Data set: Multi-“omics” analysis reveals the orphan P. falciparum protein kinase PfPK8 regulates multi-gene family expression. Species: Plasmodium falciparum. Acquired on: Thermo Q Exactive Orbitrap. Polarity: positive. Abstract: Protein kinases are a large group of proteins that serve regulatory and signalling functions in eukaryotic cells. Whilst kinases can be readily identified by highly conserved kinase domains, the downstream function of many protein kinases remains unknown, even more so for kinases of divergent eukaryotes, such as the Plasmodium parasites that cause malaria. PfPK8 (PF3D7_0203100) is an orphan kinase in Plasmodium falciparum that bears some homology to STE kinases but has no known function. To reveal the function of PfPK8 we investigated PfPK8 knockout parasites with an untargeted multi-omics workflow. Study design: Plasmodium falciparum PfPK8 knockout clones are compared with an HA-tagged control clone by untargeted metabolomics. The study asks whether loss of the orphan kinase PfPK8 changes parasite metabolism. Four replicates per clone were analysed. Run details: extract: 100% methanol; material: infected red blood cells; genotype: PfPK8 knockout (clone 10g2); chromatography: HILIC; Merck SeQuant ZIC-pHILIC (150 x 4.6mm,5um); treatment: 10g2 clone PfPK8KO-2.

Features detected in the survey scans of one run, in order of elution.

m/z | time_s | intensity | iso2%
524.371 | 339 | 6.9e5 | -
285.298 | 339 | 5.3e5 | -
179.106 | 339 | 5.2e5 | -
522.355 | 339 | 3.0e5 | -
87.287 | 339 | 4.3e5 | -
1054.296 | 340 | 6.1e5 | -
1205.328 | 340 | 5.6e5 | -
729.525 | 340 | 4.9e5 | -
350.317 | 340 | 4.6e5 | -
924.800 | 340 | 4.2e5 | -
833.239 | 340 | 4.2e5 | -
215.139 | 341 | 9.3e5 | -
260.149 | 341 | 7.0e5 | -
603.534 | 341 | 5.5e5 | -
338.320 | 341 | 2.9e5 | -
104.070 | 341 | 2.8e5 | -
739.510 | 341 | 2.6e5 | -
816.639 | 342 | 5.2e5 | -
822.751 | 343 | 6.2e5 | -
688.586 | 344 | 5.3e5 | -
627.577 | 344 | 5.1e5 | -
907.258 | 344 | 3.9e5 | -
585.527 | 344 | 2.8e5 | -
777.618 | 345 | 9.7e5 | -
981.276 | 345 | 6.2e5 | -
184.067 | 345 | 2.4e5 | -
220.118 | 345 | 2.3e5 | -
87.176 | 346 | 8.3e5 | -
587.544 | 346 | 4.6e5 | -
130.050 | 346 | 4.3e5 | -
86.178 | 346 | 3.2e5 | -
792.633 | 347 | 6.8e5 | -
686.569 | 347 | 5.4e5 | -
257.266 | 347 | 4.3e5 | -
356.371 | 347 | 4.2e5 | -
87.287 | 347 | 3.8e5 | -
302.149 | 348 | 4.0e5 | -
649.631 | 348 | 2.7e5 | -
615.403 | 348 | 1.9e5 | -
384.187 | 349 | 9.3e5 | -
